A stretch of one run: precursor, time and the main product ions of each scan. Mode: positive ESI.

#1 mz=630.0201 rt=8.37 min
strong (>30%): 97.0007 173.1528 174.1605 214.1554 226.9514 261.1452 287.1567 317.1896 345.2063 371.2405 373.1937 387.2686 411.3671 429.2851 561.4047 601.4161 627.4322 627.4560 627.4759 627.5897 628.4278 628.4606

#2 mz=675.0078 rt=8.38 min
strong (>30%): 640.4437 640.9484 641.4443 673.4701
medium (5-30%): 226.9566 265.9609 345.2488 347.2115 365.1330 379.2570 417.2260 419.2352 537.3932 537.3992 638.4327 641.6139 641.9342 642.4404 671.4642 672.4448 672.4832
weak (<5%): 551.3493

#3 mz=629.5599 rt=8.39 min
strong (>30%): 141.0918 173.1514 197.9782 223.0539 345.1988 369.2453 373.1920 375.2142 418.7840 419.3213 451.3632 469.3675 487.3266 488.3126 491.3889 492.4077 533.3858 559.3861 609.0687 626.5001 627.4700 627.9124

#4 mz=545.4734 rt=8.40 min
strong (>30%): 261.1470
medium (5-30%): 119.0844 137.0933 163.1102 229.1987 235.2288 254.7368 262.1507 277.1895 291.1636 291.1895 341.1963 352.8685 443.3384 457.2971 543.3987 545.4773
weak (<5%): 233.1137 251.1284 277.1232 317.2072 403.3153

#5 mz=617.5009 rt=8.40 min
strong (>30%): 279.1529 333.1707 361.2001 363.2124 615.4207
medium (5-30%): 143.0900 149.0597 184.0763 205.0455 240.9573 277.0504 289.1009 289.1774 331.1573 332.1550 335.1847 359.1810 409.3479 435.2902 573.4476 602.4468 615.9379

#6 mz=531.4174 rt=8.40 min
strong (>30%): 115.9563 158.9663 165.0946 177.0835 223.0866 226.9584 247.1346 262.1532 269.8590 275.1582 291.1501 294.3107 368.3842 376.2897 378.3048 391.3372 419.3009 461.3597 489.2754 515.3724 517.4058 529.4096

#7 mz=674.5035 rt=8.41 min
strong (>30%): 640.4446 640.9470 641.4498
medium (5-30%): 143.1091 265.9604 267.1577 317.1738 387.2137 405.2144 412.3492 417.2245 418.2293 419.2353 518.3742 537.3899 605.4450 613.4738 641.9480 642.9277 671.4551 671.4867 672.4741

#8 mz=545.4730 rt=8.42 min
strong (>30%): 261.1461
medium (5-30%): 262.1497
weak (<5%): 48.0299 48.9146 60.9792 105.0716 107.0815 109.0639 117.9001 119.0868 120.0898 121.1086 137.1351 145.1057 151.1500 161.1049 177.8805 181.1151 231.0992 263.1544 277.1760 289.1777

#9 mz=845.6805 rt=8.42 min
strong (>30%): 587.3636 815.5703 842.5792 843.0898 843.5855 844.0992
medium (5-30%): 129.9840 265.9671 281.9405 282.8561 327.1184 386.2788 435.2733 452.2801 563.3199 586.9579 589.3412 619.3783 694.5627 830.7216 837.0037 841.5822

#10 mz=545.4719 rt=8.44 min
strong (>30%): 261.1447
medium (5-30%): 72.8776 103.0499 117.0702 135.1217 137.0939 151.1426 169.0941 219.1154 221.1452 221.1659 233.0925 251.1125 262.1499 263.1198 267.1218 289.1740 290.1776 417.3037 447.3289 527.3816 543.3869

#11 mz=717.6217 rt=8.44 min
strong (>30%): 357.2628 401.2886 445.3196 715.5255
medium (5-30%): 158.9641 159.9761 267.2010 313.2277 355.2292 361.2067 383.2798 402.2862 415.2114 433.2233 434.2182 446.3167 461.2857 489.3309 602.3927 713.4637 713.5315 714.5110

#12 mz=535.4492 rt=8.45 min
strong (>30%): 121.0692 129.9863 197.1116 238.1349 261.1559 277.1774 279.1693 282.2711 289.1345 290.9666 307.2006 369.1935 369.2661 395.1303 415.2103 477.3059 488.3649 493.3742 517.4009 533.3596 533.6105 533.8356

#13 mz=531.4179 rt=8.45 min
strong (>30%): 119.0841 149.1154 150.0688 155.9747 179.1987 233.1198 252.1029 271.2686 275.2097 277.1772 319.1934 357.1657 358.7836 361.3305 363.1813 399.2440 406.2997 417.2875 445.2866 475.3139 528.3638 529.3734

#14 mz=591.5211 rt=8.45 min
strong (>30%): 307.1851 308.1960 588.4606 589.4456
medium (5-30%): 90.9787 109.1013 139.1239 160.0943 168.8717 180.8181 184.8906 216.9221 295.1548 305.1747 317.1768 319.1864 331.2047 333.2150 570.3786 587.4604 588.9117 589.9149

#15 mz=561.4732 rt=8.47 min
strong (>30%): 275.1234 282.2858 293.1484 323.2671 559.3979
medium (5-30%): 119.0472 148.1240 199.1381 249.1047 251.1535 253.1364 256.2433 264.2662 276.1298 279.1627 303.1917 307.1867 359.2169 423.3416 512.2303 543.4396 559.5013

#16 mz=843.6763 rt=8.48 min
strong (>30%): 115.0799 221.9770 226.9503 265.9647 304.9741 561.4098 585.3403 617.4448 754.4059 777.5487 840.5714 841.5698 841.6312 841.8699
medium (5-30%): 156.8999 333.1667 449.2825 713.4937 827.1948 839.4966 841.7842 842.0624

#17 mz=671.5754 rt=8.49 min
strong (>30%): 417.2244 669.4655 669.9632
medium (5-30%): 129.9945 226.9518 267.1936 291.1650 317.1771 331.1508 347.2396 357.2575 358.2775 361.2371 389.1806 401.2875 415.0042 415.2121 415.3040 417.2628 515.3410 640.4511 640.9454

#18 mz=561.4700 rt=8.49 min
strong (>30%): 147.1383 216.1148 249.1096 249.1534 274.1455 275.1237 276.1302 277.1432 279.1530 281.2867 293.1726 305.1707 307.1870 353.2236 371.9903 389.3219 443.0247 448.5288 453.4105 525.3292 559.4064 559.5098

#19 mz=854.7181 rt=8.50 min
strong (>30%): 150.0349 158.9648 226.9474 390.3152 501.2749 530.4125 531.3535 545.4113 558.4789 596.4198 597.4128 601.3543 602.3367 603.3504 719.5145 787.5977 793.5889 821.8739 837.8792 852.3718 852.5623 852.6193

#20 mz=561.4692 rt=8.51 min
strong (>30%): 148.0415 151.1156 175.1120 213.1051 219.0957 246.0365 250.1244 275.2721 278.1068 313.2419 315.8164 319.2322 320.1068 355.2477 389.3015 424.3564 428.2939 455.0667 459.3356 500.3862 559.3925 559.5289

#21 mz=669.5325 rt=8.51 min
strong (>30%): 177.0885 217.1944 226.9524 265.9588 357.2625 359.7067 362.9243 367.3425 417.2309 417.3196 623.0751 629.1006 647.0527 661.8560 666.0388 666.4832 666.9594 667.4822
medium (5-30%): 333.2100 627.4628 647.4321 667.5284

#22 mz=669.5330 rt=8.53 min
strong (>30%): 226.9516 385.2146 401.2204 417.2198 666.4753 667.4630 667.7739 667.9526
medium (5-30%): 141.9974 299.6866 327.1570 368.1540 406.2264 415.2394 429.2690 463.2726 531.4119 613.4718 651.4293 663.3065 666.7865 667.5646

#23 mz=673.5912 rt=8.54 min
strong (>30%): 669.4687 669.9646 670.4645 670.9635
medium (5-30%): 197.9747 219.0632 265.9623 357.2549 361.2345 383.2833 401.2857 402.2842 415.2103 417.2234 419.2319 445.3165 446.3294 447.3177 529.4052 607.4254 670.3802 671.4693

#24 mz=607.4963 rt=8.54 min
strong (>30%): 605.4357
medium (5-30%): 91.0506 133.0990 161.0918 195.0663 197.0609 219.1001 223.1250 253.1579 255.2250 265.9647 266.3254 266.9619 267.1568 284.2483 411.3620 451.3448 548.3583 568.3605 578.4075 582.6381 603.8318

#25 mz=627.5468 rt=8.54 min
strong (>30%): 219.0595
medium (5-30%): 126.0978 158.9787 165.0813 173.1385 217.9243 220.0590 221.0589 251.1212 260.1792 287.1253 327.9380 343.1738 345.2020 346.1990 347.1685 371.1737 371.2063 399.2648 419.3036 497.2852 561.4201

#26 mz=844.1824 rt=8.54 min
strong (>30%): 226.9524 337.1098 840.5812 841.5616 841.6041 842.5792
medium (5-30%): 48.9701 123.0439 158.9737 189.8808 191.1022 257.9388 265.9606 277.1289 282.9456 304.9713 351.2094 362.9277 473.2339 519.1696 828.0449 840.2838

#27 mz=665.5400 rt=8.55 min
strong (>30%): 130.1651 149.1879 153.0861 158.9647 158.9978 200.1041 226.9557 227.1254 255.1106 265.1002 267.1568 318.1808 325.1854 429.2789 601.4398 612.9203 619.4542 661.3331 662.4478 663.3040 663.4671 663.7987

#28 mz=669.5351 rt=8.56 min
strong (>30%): 158.9578 226.9520 311.2929 401.2281 417.2244 577.4376 602.4334 605.4431 646.4268 647.7777 655.1911 665.9237 666.1968 666.4969 667.4516 667.9644

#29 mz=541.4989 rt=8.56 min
strong (>30%): 45.9579 129.9883 161.0970 183.0951 200.9519 252.8735 283.1600 287.1627 289.1712 313.9037 337.0575 353.0881 383.6602 399.3188 433.7141 483.4460 505.8497 511.3657 512.2790 527.3716 538.3929 539.4351

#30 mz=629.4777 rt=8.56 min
strong (>30%): 219.0620 345.2057 347.2190 627.4744
medium (5-30%): 71.9822 133.1083 151.0739 153.0946 155.0668 216.9247 307.9743 313.2324 339.2442 357.2590 358.2686 411.3570 449.3281 468.2254 533.6740 603.3096 627.5402 627.7610

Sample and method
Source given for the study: LapTop
Instrument: maXis
Study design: 47 runs from 96-well plate positions, measured on a maXis instrument.
Project: LapTop v2
Accession: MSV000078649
